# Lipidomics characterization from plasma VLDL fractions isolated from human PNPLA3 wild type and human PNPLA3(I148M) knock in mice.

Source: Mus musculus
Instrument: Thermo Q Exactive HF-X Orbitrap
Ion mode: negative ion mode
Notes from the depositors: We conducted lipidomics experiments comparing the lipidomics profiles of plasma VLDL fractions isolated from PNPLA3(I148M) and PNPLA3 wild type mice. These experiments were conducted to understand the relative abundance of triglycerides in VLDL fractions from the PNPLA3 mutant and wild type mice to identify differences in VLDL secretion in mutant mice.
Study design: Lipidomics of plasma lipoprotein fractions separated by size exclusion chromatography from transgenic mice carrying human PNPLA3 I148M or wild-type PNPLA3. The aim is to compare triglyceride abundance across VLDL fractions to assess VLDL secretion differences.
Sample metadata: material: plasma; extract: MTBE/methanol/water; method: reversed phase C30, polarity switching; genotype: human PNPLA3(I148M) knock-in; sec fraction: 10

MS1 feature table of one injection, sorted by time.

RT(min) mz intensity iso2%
5.10 600.9186 5.3e4 -
5.11 284.9430 6.1e4 -
5.13 584.8409 7.5e4 -
5.14 235.9192 6.0e4 -
5.16 492.8562 8.2e4 -
5.16 331.9732 5.9e4 -
5.16 534.8667 4.9e4 -
5.17 230.9561 9.4e4 -
5.19 490.8590 5.7e4 -
5.22 225.8971 6.4e4 -
5.22 590.8326 5.2e4 -
5.23 227.0281 7.0e4 -
5.23 390.8219 6.0e4 -
5.23 548.8830 5.6e4 -
5.23 343.9954 4.7e4 -
5.24 690.7831 6.0e4 -
5.26 394.8912 7.6e4 -
5.26 262.9897 5.7e4 -
5.27 548.9485 4.7e4 -
5.29 222.8976 7.0e4 -
5.29 244.0555 5.1e4 -
5.30 227.9067 7.8e4 -
5.30 504.8773 5.2e4 -
5.32 325.1848 1.7e5 -
5.32 250.1602 7.7e4 -
5.32 201.0989 7.7e4 -
5.32 460.8921 7.2e4 -
5.32 242.1766 6.7e4 -
5.33 486.9521 7.1e4 -
5.33 390.8221 6.1e4 -
5.33 371.1191 6.0e4 -
5.33 230.0416 5.2e4 -
5.35 376.0682 6.4e4 -
5.35 272.8989 5.5e4 -
5.35 243.0605 4.6e4 -
5.36 540.9237 6.9e4 -
5.38 844.9484 7.4e4 -
5.39 346.9976 4.9e4 -
5.41 542.8542 8.9e4 -
5.44 576.8825 8.0e4 -
5.44 472.9109 5.0e4 -
5.44 316.0963 5.0e4 -
5.45 245.9890 6.5e4 -
5.45 480.9607 5.5e4 -
5.47 582.9089 9.4e4 -
5.48 249.1165 7.2e4 -
5.48 242.1766 6.1e4 -
5.48 508.8934 5.9e4 -
5.48 284.9431 5.8e4 -
5.48 229.0081 5.6e4 -
5.48 239.0672 4.8e4 -
5.50 248.9494 1.8e5 -
5.50 224.9581 1.0e5 -
5.50 250.1597 5.5e4 -
5.56 634.8807 7.8e4 -
5.56 490.8589 6.4e4 -
5.57 644.8052 5.4e4 -
5.59 248.9447 2.1e5 -
5.59 250.9807 6.6e4 -
5.59 554.9397 5.0e4 -
5.59 668.8422 5.0e4 -
5.59 494.8531 4.8e4 -
5.59 272.8987 4.8e4 -
5.60 690.7830 6.8e4 -
5.60 472.9110 6.1e4 -
5.60 346.9972 5.3e4 -
5.62 251.0918 5.9e4 -
5.63 304.9146 6.6e4 -
5.65 248.9373 1.1e5 -
5.65 530.9349 4.8e4 -
5.66 638.8132 8.0e4 -
5.66 204.9565 6.9e4 -
5.66 357.0907 6.0e4 -
5.66 794.9522 5.7e4 -
5.68 619.8705 5.4e4 -
5.72 316.0963 6.0e4 -
5.72 383.0804 4.7e4 -
5.75 356.8882 6.1e4 -
5.76 284.9429 7.4e4 -
5.78 588.8352 8.4e4 -
5.78 632.8832 6.5e4 -
5.78 250.9809 5.5e4 -
5.78 229.0082 5.3e4 -
5.78 335.8919 4.8e4 -
5.79 522.9099 7.5e4 -
5.79 514.8935 4.9e4 -
5.81 224.9541 1.1e5 -
5.81 572.8219 6.7e4 -
5.81 548.8829 6.5e4 -
5.81 394.8911 6.3e4 -
5.81 294.9540 5.9e4 -
5.82 688.7869 5.2e4 -
5.82 253.1447 4.8e4 -
5.84 380.9312 7.2e4 -
5.85 472.9116 6.8e4 -
5.87 376.0680 6.7e4 -
5.87 245.9890 6.6e4 -
5.90 247.7950 8.1e4 -
5.90 250.1604 8.0e4 -
5.90 371.1191 6.8e4 -
5.90 534.8664 6.2e4 -
5.90 844.9482 5.4e4 -
5.91 621.8676 4.9e4 -
5.91 504.8769 4.8e4 -
5.93 272.0508 8.1e4 -
5.94 250.9810 1.4e5 -
5.94 242.1766 7.4e4 -
5.96 244.1139 5.7e4 -
5.96 356.8885 5.0e4 -
5.97 304.9146 7.4e4 -
5.97 227.9068 6.1e4 -
5.99 245.9890 5.6e4 -
5.99 561.8776 4.9e4 -
6.00 224.9571 1.1e5 -
6.00 225.7956 6.1e4 -
6.02 794.9516 6.7e4 -
6.02 548.8830 6.3e4 -
6.02 514.8939 5.7e4 -
6.03 346.9972 6.0e4 -
6.03 688.7873 4.9e4 -
6.05 838.9472 5.3e4 -
6.08 249.1178 7.0e4 -
6.09 212.9648 7.6e4 -
6.09 301.5267 6.1e4 -
6.09 294.9541 5.2e4 -
6.11 356.9141 7.1e4 -
6.11 250.9806 6.1e4 -
6.12 393.9435 4.7e4 -
6.14 506.8722 7.7e4 -
6.14 426.8864 6.2e4 -
6.14 548.9483 6.0e4 -
6.14 636.8781 4.8e4 -
6.15 248.9495 1.5e5 -
6.15 844.9485 6.9e4 -
6.15 574.8166 5.3e4 -
6.15 230.0415 5.0e4 -
6.16 249.0021 1.7e5 -
6.21 248.9424 2.2e5 -
6.21 224.9574 1.0e5 -
6.21 380.9310 6.1e4 -
6.21 242.1767 5.6e4 -
6.22 452.9230 5.8e4 -
6.27 285.9093 8.2e4 -
6.27 250.9806 7.8e4 -
6.27 227.9069 7.6e4 -
6.27 534.8670 6.4e4 -
6.27 235.9193 6.3e4 -
6.27 514.8944 6.2e4 -
6.27 481.9237 4.7e4 -
6.28 227.0281 5.4e4 -
6.28 253.1446 5.1e4 -
6.30 248.9496 1.6e5 -
6.30 248.9371 1.3e5 -
6.30 316.0963 6.2e4 -
6.31 245.9890 7.4e4 -
6.31 394.8910 7.3e4 -
6.31 632.8828 4.9e4 -
6.36 248.8302 7.9e4 -
6.37 471.9430 5.0e4 -
6.39 247.7940 7.7e4 -
6.39 301.5235 5.4e4 -
6.39 584.8405 5.3e4 -
6.39 508.8699 4.9e4 -
6.43 249.0090 1.5e5 -
6.46 248.9386 2.1e5 -
6.48 470.9133 5.0e4 -
6.48 548.9480 4.9e4 -
6.52 538.8613 2.0e5 -
6.52 390.8218 7.7e4 -
6.54 534.9315 1.3e5 -
6.54 574.8184 6.0e4 -
6.54 602.9160 5.4e4 -
6.54 503.9071 4.9e4 -
6.55 468.9421 2.1e5 -
6.55 610.8426 1.6e5 -
6.55 238.0080 1.6e5 -
6.55 224.9557 1.3e5 -
6.55 623.8650 7.1e4 -
6.55 598.9224 7.0e4 -
6.55 239.0672 5.9e4 -
6.56 230.0416 7.0e4 -
6.58 490.8588 8.8e4 -
6.58 794.9520 7.0e4 -
6.59 249.2140 1.0e5 -
6.59 249.1194 7.9e4 -
6.59 480.9610 7.0e4 -
6.59 372.1142 5.5e4 -
6.59 505.9043 5.1e4 -
6.61 619.8709 6.2e4 -
6.62 536.8643 1.7e5 -
6.62 346.8846 8.0e4 -
6.62 670.8387 7.0e4 -
6.62 534.8669 6.9e4 -
6.62 692.7807 6.2e4 -
6.62 590.8320 5.9e4 -
6.62 605.8540 5.2e4 -
6.64 642.8074 1.4e5 -
6.65 354.3021 1.0e5 -
6.65 284.9429 7.4e4 -
6.67 690.7839 1.0e5 -
